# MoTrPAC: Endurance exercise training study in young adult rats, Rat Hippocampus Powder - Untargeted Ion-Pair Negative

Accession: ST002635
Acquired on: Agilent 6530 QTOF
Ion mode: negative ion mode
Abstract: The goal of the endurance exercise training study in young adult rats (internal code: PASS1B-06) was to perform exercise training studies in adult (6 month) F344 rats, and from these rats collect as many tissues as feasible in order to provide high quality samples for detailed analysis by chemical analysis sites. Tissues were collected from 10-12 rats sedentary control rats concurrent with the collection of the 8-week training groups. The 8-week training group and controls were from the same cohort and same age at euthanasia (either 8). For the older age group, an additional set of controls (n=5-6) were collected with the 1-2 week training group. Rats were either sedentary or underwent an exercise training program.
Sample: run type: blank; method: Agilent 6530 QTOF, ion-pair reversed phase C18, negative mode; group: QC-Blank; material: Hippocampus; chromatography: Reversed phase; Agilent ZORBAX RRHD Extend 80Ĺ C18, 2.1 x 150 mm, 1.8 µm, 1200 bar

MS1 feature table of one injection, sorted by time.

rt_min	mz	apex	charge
12.63	429.012	8.5e2	-
12.65	597.021	1.1e3	-
12.66	484.376	1.3e3	-
12.66	455.016	1.0e3	-
12.66	723.031	1.0e3	-
12.66	571.029	8.8e2	-
12.66	585.043	8.3e2	-
12.68	595.029	1.4e3	-
12.68	613.025	1.1e3	-
12.70	63.993	1.1e3	-
12.70	553.024	1.0e3	-
12.70	663.011	8.2e2	-
12.71	563.012	1.5e3	-
12.71	543.034	1.3e3	-
12.71	527.030	1.2e3	-
12.71	431.989	7.7e2	-
12.73	691.039	1.6e3	-
12.73	735.025	1.2e3	-
12.73	675.026	1.1e3	-
12.73	465.991	1.0e3	-
12.73	493.031	8.6e2	-
12.75	339.302	1.3e3	-
12.75	591.037	1.2e3	-
12.75	307.998	9.7e2	-
12.75	516.969	8.8e2	-
12.75	617.017	8.4e2	-
12.75	610.039	7.6e2	-
12.76	673.028	1.3e3	-
12.76	343.260	1.2e3	-
12.76	715.032	1.1e3	-
12.76	352.244	1.1e3	-
12.76	793.047	1.0e3	-
12.76	1160.679	9.2e2	-
12.76	603.028	9.1e2	-
12.76	550.018	7.7e2	-
12.78	573.024	1.5e3	-
12.78	377.190	1.4e3	-
12.78	539.032	1.3e3	-
12.78	473.011	1.2e3	-
12.78	636.011	1.2e3	-
12.78	607.023	1.1e3	-
12.78	677.999	1.1e3	-
12.78	499.027	9.1e2	-
12.78	653.023	9.0e2	-
12.78	507.030	7.6e2	-
12.80	554.009	1.5e3	-
12.80	679.029	1.3e3	-
12.80	481.009	9.0e2	-
12.80	562.032	8.6e2	-
12.80	834.042	7.8e2	-
12.81	703.040	1.7e3	-
12.81	751.042	1.4e3	-
12.81	633.023	1.3e3	-
12.81	589.027	1.3e3	-
12.81	623.030	1.1e3	-
12.81	789.038	1.0e3	-
12.81	328.198	9.9e2	-
12.81	225.994	8.7e2	-
12.81	574.015	7.8e2	-
12.83	326.989	1.2e3	-
12.83	681.027	1.2e3	-
12.83	665.039	1.2e3	-
12.83	811.040	9.0e2	-
12.83	560.015	7.5e2	-
12.83	601.946	7.5e2	-
12.84	425.339	2.1e3	-
12.84	547.022	1.5e3	-
12.84	519.030	1.5e3	-
12.84	625.031	1.4e3	-
12.84	785.041	1.3e3	-
12.84	461.025	9.4e2	-
12.84	829.034	8.7e2	-
12.84	990.725	8.5e2	-
12.84	560.041	8.4e2	-
12.84	825.040	7.9e2	-
12.86	663.023	1.7e3	-
12.86	537.023	1.5e3	-
12.86	685.032	1.5e3	-
12.86	423.006	1.1e3	-
12.86	546.021	1.0e3	-
12.86	495.026	9.6e2	-
12.86	217.003	8.5e2	-
12.86	589.987	8.2e2	-
12.88	641.034	1.9e3	-
12.88	596.000	1.7e3	-
12.88	623.041	1.7e3	-
12.88	431.288	1.5e3	-
12.88	573.033	1.4e3	-
12.88	677.027	1.4e3	-
12.88	571.035	1.4e3	-
12.88	493.022	1.4e3	-
12.88	531.024	1.3e3	-
12.88	723.043	1.3e3	-
12.88	533.028	1.2e3	-
12.88	479.024	1.2e3	-
12.88	507.978	8.6e2	-
12.88	817.030	8.5e2	-
12.89	559.027	1.4e3	-
12.89	683.034	1.4e3	-
12.89	717.039	1.3e3	-
12.89	541.029	1.2e3	-
12.89	489.023	1.0e3	-
12.89	919.023	8.3e2	-
12.91	569.035	1.8e3	-
12.91	689.040	1.6e3	-
12.91	749.047	1.6e3	-
12.91	647.028	1.3e3	-
12.91	394.297	1.1e3	-
12.91	459.022	8.6e2	-
12.91	578.023	8.2e2	-
12.93	713.022	1.9e3	-
12.93	601.034	1.6e3	-
12.93	699.041	1.5e3	-
12.93	513.024	1.2e3	-
12.93	535.017	1.2e3	-
12.93	552.037	7.5e2	-
12.94	631.020	1.9e3	-
12.94	644.036	9.9e2	-
12.94	692.036	9.4e2	-
12.94	616.036	9.0e2	-
12.96	627.037	1.9e3	-
12.96	549.026	1.6e3	1
12.96	565.033	1.6e3	-
12.96	725.034	1.5e3	-
12.96	609.031	1.4e3	-
12.96	516.966	1.2e3	-
12.96	807.048	1.1e3	-
12.96	793.029	1.1e3	-
12.96	696.021	9.6e2	-
12.96	789.024	9.5e2	-
12.96	688.038	9.4e2	-
12.96	582.025	8.7e2	-
12.96	911.019	8.1e2	-
12.98	577.024	2.0e3	-
12.98	501.026	1.4e3	-
12.98	739.034	1.4e3	-
12.98	787.033	1.2e3	-
12.98	497.018	1.1e3	-
12.98	881.046	1.0e3	-
12.98	835.044	9.5e2	-
12.98	925.034	7.8e2	-
12.98	684.030	7.7e2	-
12.99	569.028	1.9e3	-
12.99	659.034	1.8e3	-
12.99	499.020	1.8e3	-
12.99	591.033	1.8e3	-
12.99	655.038	1.6e3	1
12.99	328.198	1.4e3	-
12.99	527.029	1.4e3	-
12.99	463.016	1.4e3	-
12.99	869.057	1.3e3	-
12.99	574.028	1.2e3	-
12.99	815.036	1.1e3	-
12.99	449.022	1.0e3	-
12.99	837.041	9.9e2	-
12.99	682.034	9.4e2	-
12.99	782.040	8.9e2	-
12.99	225.994	8.9e2	-
13.01	717.031	2.0e3	-
13.01	761.042	1.8e3	-
13.01	711.031	1.7e3	-
13.01	693.042	1.6e3	-
13.01	687.032	1.6e3	-
13.01	803.043	1.6e3	-
13.01	553.023	1.3e3	-
13.01	867.033	1.2e3	-
13.01	596.017	1.1e3	-
13.01	491.011	1.0e3	-
13.01	704.039	1.0e3	-
13.01	586.035	1.0e3	-
13.01	532.024	9.4e2	-
13.01	1193.071	8.9e2	-
13.01	833.039	8.8e2	-
13.01	938.140	8.7e2	-
13.01	670.044	8.2e2	-
13.03	701.037	1.8e3	-
13.03	729.035	1.5e3	-
13.03	783.053	1.3e3	-
13.03	724.032	1.2e3	-
13.03	392.976	1.0e3	-
13.03	588.037	1.0e3	-
13.03	674.051	9.7e2	-
13.03	638.017	9.7e2	-
13.03	622.043	8.8e2	-
13.04	649.028	1.8e3	-
13.04	797.044	1.6e3	-
13.04	763.031	1.6e3	-
13.04	503.015	1.4e3	-
13.04	543.029	1.3e3	-
13.04	618.026	1.2e3	-
13.04	620.037	1.2e3	-
13.04	919.034	1.2e3	-
13.04	654.021	8.5e2	-
13.04	873.037	8.2e2	-
13.06	625.029	2.0e3	-
13.06	733.031	1.5e3	-
13.06	853.035	1.2e3	-
13.06	658.039	1.2e3	-
13.06	676.035	1.1e3	-
13.06	834.052	9.8e2	-
